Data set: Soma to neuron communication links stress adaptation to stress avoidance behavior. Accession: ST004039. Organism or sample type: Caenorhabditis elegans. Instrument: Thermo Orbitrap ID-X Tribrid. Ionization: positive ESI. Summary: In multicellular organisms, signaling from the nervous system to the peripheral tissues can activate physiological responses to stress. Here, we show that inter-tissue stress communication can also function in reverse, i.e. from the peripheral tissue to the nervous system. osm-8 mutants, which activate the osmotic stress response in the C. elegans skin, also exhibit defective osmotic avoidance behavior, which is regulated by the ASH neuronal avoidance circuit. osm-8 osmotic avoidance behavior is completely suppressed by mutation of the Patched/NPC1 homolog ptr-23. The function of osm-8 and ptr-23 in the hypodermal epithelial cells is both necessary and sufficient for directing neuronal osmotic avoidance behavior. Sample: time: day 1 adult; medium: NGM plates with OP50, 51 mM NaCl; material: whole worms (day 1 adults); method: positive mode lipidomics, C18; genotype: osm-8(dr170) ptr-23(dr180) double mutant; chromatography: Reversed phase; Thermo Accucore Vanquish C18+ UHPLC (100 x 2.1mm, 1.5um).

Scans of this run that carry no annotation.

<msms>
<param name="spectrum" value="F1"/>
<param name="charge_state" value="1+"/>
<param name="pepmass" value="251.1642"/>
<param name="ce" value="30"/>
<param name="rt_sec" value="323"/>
<MZ>51.8898 51.8928 56.1525 97.1315 106.6074 133.5707 243.2366</MZ>
<intensity>87 100 86 89 95 88 84</intensity>
</msms>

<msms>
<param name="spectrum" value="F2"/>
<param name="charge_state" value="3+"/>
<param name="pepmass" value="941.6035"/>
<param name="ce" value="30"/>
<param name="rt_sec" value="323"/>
<MZ>202.1064 216.1225 284.1849 298.2003 312.7165 321.1243 390.7368 495.3438 941.6075 2219.3464</MZ>
<intensity>16 15 16 10 15 10 10 11 100 10</intensity>
</msms>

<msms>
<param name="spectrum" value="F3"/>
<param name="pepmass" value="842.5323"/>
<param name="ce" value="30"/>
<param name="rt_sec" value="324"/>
<MZ>184.0731 185.0766 186.0775 659.4645 783.4530</MZ>
<intensity>100 5 3 14 2</intensity>
</msms>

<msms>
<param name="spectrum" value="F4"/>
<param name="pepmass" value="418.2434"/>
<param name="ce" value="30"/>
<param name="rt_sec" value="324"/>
<MZ>88.1122 123.0807 214.9496 411.9245</MZ>
<intensity>100 63 47 51</intensity>
</msms>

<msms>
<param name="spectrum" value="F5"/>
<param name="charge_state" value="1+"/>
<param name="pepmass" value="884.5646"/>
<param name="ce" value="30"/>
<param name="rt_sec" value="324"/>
<MZ>97.5659 114.1435 115.7676 150.6975 184.0731 267.0436 294.4475</MZ>
<intensity>2 3 3 3 100 2 3</intensity>
</msms>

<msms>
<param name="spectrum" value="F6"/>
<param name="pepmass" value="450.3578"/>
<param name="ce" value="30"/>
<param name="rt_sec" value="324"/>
<MZ>59.0603 60.0807 82.4343 85.3598 88.1120 95.6932 98.7323 124.7792 144.5001 321.4926</MZ>
<intensity>69 100 20 22 68 20 18 18 18 19</intensity>
</msms>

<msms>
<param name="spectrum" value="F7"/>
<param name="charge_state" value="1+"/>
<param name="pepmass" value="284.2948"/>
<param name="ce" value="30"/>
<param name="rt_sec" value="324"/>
<MZ>65.6047 104.2271 110.0494 160.4486 184.8096 284.2944</MZ>
<intensity>14 12 14 13 15 100</intensity>
</msms>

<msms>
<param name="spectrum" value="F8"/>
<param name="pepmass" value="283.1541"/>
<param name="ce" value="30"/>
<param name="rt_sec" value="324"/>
<MZ>104.9928 127.1001 260.0844 283.1507</MZ>
<intensity>96 78 81 100</intensity>
</msms>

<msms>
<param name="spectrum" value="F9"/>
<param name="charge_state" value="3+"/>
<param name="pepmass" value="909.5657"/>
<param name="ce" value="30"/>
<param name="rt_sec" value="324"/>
<MZ>202.1080 216.1235 272.5337 285.1841 325.7244 568.9429 662.7781 814.1250 838.1941 909.5666</MZ>
<intensity>16 26 8 16 8 7 8 7 16 100</intensity>
</msms>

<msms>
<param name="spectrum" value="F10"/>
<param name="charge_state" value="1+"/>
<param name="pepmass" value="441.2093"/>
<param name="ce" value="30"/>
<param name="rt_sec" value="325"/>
<MZ>51.3936 56.3646 64.1046 66.9733 71.3348 85.8785 94.5222 288.0315</MZ>
<intensity>88 76 76 100 98 83 81 90</intensity>
</msms>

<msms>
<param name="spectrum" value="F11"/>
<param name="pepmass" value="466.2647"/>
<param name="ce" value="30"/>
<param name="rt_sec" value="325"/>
<MZ>74.0963 88.1120 95.7704 96.4395 111.4829 463.0466</MZ>
<intensity>68 100 52 59 47 57</intensity>
</msms>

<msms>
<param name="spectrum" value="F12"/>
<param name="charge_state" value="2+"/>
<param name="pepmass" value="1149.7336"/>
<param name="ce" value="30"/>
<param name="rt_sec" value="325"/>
<MZ>166.1588 184.1694 202.1074 216.1229 285.1810 298.2010 367.2593 385.2688 499.3007 1149.7363</MZ>
<intensity>24 55 25 51 25 15 12 16 14 100</intensity>
</msms>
